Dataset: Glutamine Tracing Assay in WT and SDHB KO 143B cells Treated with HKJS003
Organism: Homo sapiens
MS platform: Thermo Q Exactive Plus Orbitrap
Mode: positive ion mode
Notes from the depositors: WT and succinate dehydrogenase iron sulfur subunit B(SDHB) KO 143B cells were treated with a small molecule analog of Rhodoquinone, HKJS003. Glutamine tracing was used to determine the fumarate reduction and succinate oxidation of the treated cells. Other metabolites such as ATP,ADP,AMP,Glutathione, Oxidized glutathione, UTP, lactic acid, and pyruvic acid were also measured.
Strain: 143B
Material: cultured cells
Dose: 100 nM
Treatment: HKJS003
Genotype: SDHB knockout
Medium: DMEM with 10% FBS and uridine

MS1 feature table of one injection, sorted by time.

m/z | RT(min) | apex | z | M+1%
331.070 | 9.36 | 4.8e4 | - | -
156.981 | 9.36 | 4.4e4 | - | -
532.440 | 9.36 | 4.2e4 | - | -
157.097 | 9.36 | 3.9e4 | - | -
240.109 | 9.36 | 3.7e4 | - | -
234.077 | 9.39 | 2.5e5 | - | -
129.139 | 9.39 | 2.0e5 | - | -
222.029 | 9.39 | 1.9e5 | - | -
259.129 | 9.39 | 1.7e5 | - | -
312.178 | 9.39 | 1.5e5 | - | -
112.112 | 9.39 | 1.4e5 | - | -
124.041 | 9.39 | 1.4e5 | - | -
436.075 | 9.39 | 1.1e5 | - | -
320.112 | 9.39 | 8.8e4 | - | -
264.146 | 9.39 | 8.6e4 | - | -
176.069 | 9.39 | 8.5e4 | - | -
487.205 | 9.39 | 7.9e4 | - | -
460.206 | 9.39 | 7.6e4 | - | -
192.088 | 9.39 | 7.0e4 | - | -
278.136 | 9.39 | 6.7e4 | - | -
400.142 | 9.39 | 6.0e4 | - | -
93.045 | 9.39 | 5.4e4 | - | -
158.986 | 9.39 | 5.4e4 | - | -
213.123 | 9.39 | 5.3e4 | - | -
400.244 | 9.39 | 3.8e4 | - | -
262.151 | 9.41 | 6.2e5 | - | -
304.138 | 9.41 | 4.5e5 | - | -
204.134 | 9.41 | 3.7e5 | 1 | 16
330.073 | 9.41 | 2.0e5 | - | -
315.095 | 9.41 | 1.9e5 | - | -
284.172 | 9.41 | 1.7e5 | - | -
104.111 | 9.41 | 1.6e5 | - | -
347.167 | 9.41 | 1.4e5 | - | -
336.087 | 9.41 | 1.3e5 | - | -
250.051 | 9.41 | 1.3e5 | - | -
157.989 | 9.41 | 1.3e5 | - | -
321.103 | 9.41 | 1.1e5 | - | -
89.108 | 9.41 | 1.0e5 | - | -
225.173 | 9.41 | 8.7e4 | - | -
203.223 | 9.41 | 8.3e4 | - | -
274.990 | 9.41 | 8.1e4 | - | -
310.188 | 9.41 | 7.3e4 | - | -
128.954 | 9.41 | 7.2e4 | - | -
251.166 | 9.41 | 6.9e4 | - | -
402.136 | 9.41 | 6.0e4 | - | -
104.115 | 9.41 | 6.0e4 | - | -
326.120 | 9.41 | 5.7e4 | - | -
339.264 | 9.41 | 5.0e4 | - | -
122.007 | 9.41 | 4.6e4 | - | -
222.112 | 9.41 | 4.4e4 | - | -
458.056 | 9.41 | 4.2e4 | - | -
193.085 | 9.41 | 4.1e4 | - | -
283.122 | 9.41 | 3.4e4 | - | -
335.090 | 9.44 | 2.6e5 | - | -
289.162 | 9.44 | 2.3e5 | - | -
303.178 | 9.44 | 1.9e5 | - | -
280.150 | 9.44 | 1.2e5 | - | -
261.156 | 9.44 | 1.2e5 | - | -
228.037 | 9.44 | 7.9e4 | - | -
170.118 | 9.44 | 4.8e4 | - | -
200.165 | 9.44 | 3.9e4 | - | -
84.064 | 9.44 | 3.4e4 | - | -
96.081 | 9.46 | 4.7e5 | - | -
253.008 | 9.46 | 1.1e5 | - | -
326.014 | 9.46 | 7.5e4 | - | -
104.100 | 9.46 | 4.4e4 | - | -
142.948 | 9.48 | 2.2e5 | - | -
304.032 | 9.48 | 8.3e4 | - | -
174.149 | 9.48 | 5.9e4 | - | -
142.027 | 9.48 | 5.1e4 | - | -
132.056 | 9.48 | 5.0e4 | - | -
214.107 | 9.48 | 4.4e4 | - | -
186.124 | 9.48 | 3.9e4 | - | -
234.185 | 9.48 | 3.2e4 | - | -
276.084 | 9.51 | 7.0e4 | - | -
324.217 | 9.51 | 4.7e4 | - | -
116.053 | 9.51 | 4.7e4 | - | -
186.149 | 9.51 | 4.6e4 | - | -
152.107 | 9.51 | 4.5e4 | - | -
421.983 | 9.51 | 4.5e4 | - | -
168.138 | 9.51 | 3.8e4 | - | -
170.081 | 9.51 | 3.3e4 | - | -
144.982 | 9.53 | 5.2e5 | - | -
357.934 | 9.53 | 1.4e5 | - | -
381.952 | 9.53 | 5.5e4 | - | -
418.843 | 9.53 | 5.5e4 | - | -
104.111 | 9.56 | 1.1e5 | - | -
221.077 | 9.56 | 1.0e5 | - | -
263.124 | 9.56 | 7.4e4 | - | -
501.950 | 9.56 | 7.2e4 | - | -
248.088 | 9.56 | 5.1e4 | - | -
106.112 | 9.56 | 5.0e4 | - | -
130.123 | 9.56 | 4.4e4 | - | -
333.300 | 9.56 | 4.4e4 | - | -
168.066 | 9.56 | 4.3e4 | - | -
556.793 | 9.56 | 3.5e4 | - | -
248.077 | 9.56 | 3.3e4 | - | -
74.118 | 9.56 | 2.9e4 | - | -
336.894 | 9.58 | 3.3e5 | - | -
203.007 | 9.58 | 2.6e5 | 1 | 14
461.918 | 9.58 | 2.0e5 | - | -
209.059 | 9.58 | 2.0e5 | - | -
253.093 | 9.58 | 1.3e5 | - | -
414.884 | 9.58 | 1.3e5 | - | -
325.056 | 9.58 | 1.1e5 | - | -
179.049 | 9.58 | 1.0e5 | - | -
311.101 | 9.58 | 9.3e4 | - | -
433.887 | 9.58 | 8.2e4 | - | -
104.113 | 9.58 | 5.7e4 | - | -
498.810 | 9.58 | 5.6e4 | - | -
91.095 | 9.58 | 4.6e4 | - | -
190.050 | 9.58 | 4.2e4 | - | -
145.050 | 9.58 | 3.8e4 | - | -
131.047 | 9.58 | 3.6e4 | - | -
104.119 | 9.58 | 2.7e4 | - | -
416.861 | 9.60 | 6.2e5 | - | -
438.843 | 9.60 | 2.7e5 | - | -
98.985 | 9.60 | 2.6e5 | - | -
140.011 | 9.60 | 1.8e5 | - | -
196.961 | 9.60 | 8.3e4 | - | -
116.011 | 9.60 | 7.0e4 | - | -
476.828 | 9.60 | 6.3e4 | - | -
192.033 | 9.60 | 4.8e4 | - | -
100.022 | 9.60 | 4.2e4 | - | -
180.102 | 9.60 | 3.9e4 | - | -
133.080 | 9.60 | 3.6e4 | - | -
169.170 | 9.60 | 3.4e4 | - | -
654.770 | 9.60 | 3.2e4 | - | -
83.061 | 9.63 | 5.8e5 | - | -
109.029 | 9.63 | 4.5e5 | - | -
338.076 | 9.63 | 3.3e5 | 1 | 12
156.133 | 9.63 | 5.5e4 | - | -
500.023 | 9.63 | 5.4e4 | - | -
357.056 | 9.63 | 5.3e4 | - | -
160.043 | 9.63 | 4.9e4 | - | -
560.471 | 9.63 | 4.9e4 | - | -
174.076 | 9.63 | 4.5e4 | - | -
186.113 | 9.63 | 4.1e4 | - | -
227.164 | 9.63 | 4.0e4 | - | -
335.932 | 9.63 | 3.6e4 | - | -
218.984 | 9.63 | 3.5e4 | - | -
168.102 | 9.63 | 3.4e4 | - | -
74.088 | 9.63 | 3.3e4 | - | -
261.031 | 9.63 | 3.0e4 | - | -
154.074 | 9.65 | 5.9e5 | - | -
267.065 | 9.65 | 3.8e5 | - | -
131.118 | 9.65 | 3.3e5 | - | -
376.971 | 9.65 | 2.4e5 | - | -
283.019 | 9.65 | 1.7e5 | - | -
638.928 | 9.65 | 1.2e5 | - | -
321.018 | 9.65 | 1.0e5 | - | -
310.086 | 9.65 | 8.4e4 | - | -
272.053 | 9.65 | 8.2e4 | - | -
288.084 | 9.65 | 6.6e4 | - | -
116.098 | 9.65 | 5.9e4 | - | -
252.063 | 9.65 | 5.2e4 | - | -
380.132 | 9.65 | 4.7e4 | - | -
346.077 | 9.65 | 4.7e4 | - | -
278.064 | 9.65 | 4.3e4 | - | -
239.070 | 9.65 | 4.1e4 | - | -
82.066 | 9.65 | 3.7e4 | - | -
124.059 | 9.65 | 3.7e4 | - | -
184.062 | 9.65 | 3.6e4 | - | -
183.169 | 9.65 | 3.3e4 | - | -
206.154 | 9.65 | 2.8e4 | - | -
88.022 | 9.68 | 5.4e5 | - | -
224.072 | 9.68 | 5.3e5 | - | -
245.057 | 9.68 | 4.2e5 | - | -
134.027 | 9.68 | 4.1e5 | - | -
290.146 | 9.68 | 2.2e5 | - | -
322.016 | 9.68 | 1.5e5 | - | -
133.125 | 9.68 | 1.4e5 | - | -
378.967 | 9.68 | 1.0e5 | - | -
81.034 | 9.68 | 6.9e4 | - | -
207.005 | 9.68 | 6.0e4 | - | -
143.082 | 9.68 | 5.0e4 | - | -
482.997 | 9.68 | 4.4e4 | - | -
118.083 | 9.68 | 4.3e4 | - | -
232.170 | 9.68 | 3.1e4 | - | -
278.994 | 9.70 | 3.2e5 | - | -
306.095 | 9.70 | 1.7e5 | - | -
280.990 | 9.70 | 1.3e5 | - | -
279.992 | 9.70 | 8.1e4 | - | -
316.101 | 9.70 | 7.1e4 | - | -
184.048 | 9.70 | 6.6e4 | - | -
377.969 | 9.70 | 6.2e4 | - | -
235.005 | 9.70 | 4.1e4 | - | -
130.154 | 9.70 | 3.7e4 | - | -
176.093 | 9.70 | 3.6e4 | - | -
168.978 | 9.70 | 3.5e4 | - | -
199.133 | 9.70 | 3.4e4 | - | -
162.076 | 9.70 | 3.2e4 | - | -
320.021 | 9.72 | 3.6e5 | - | -
262.140 | 9.72 | 2.7e5 | - | -
171.005 | 9.72 | 9.1e4 | - | -
152.074 | 9.72 | 6.0e4 | - | -
225.016 | 9.72 | 5.5e4 | - | -
151.071 | 9.72 | 4.7e4 | - | -
142.159 | 9.72 | 2.9e4 | - | -
261.037 | 9.75 | 1.5e5 | - | -
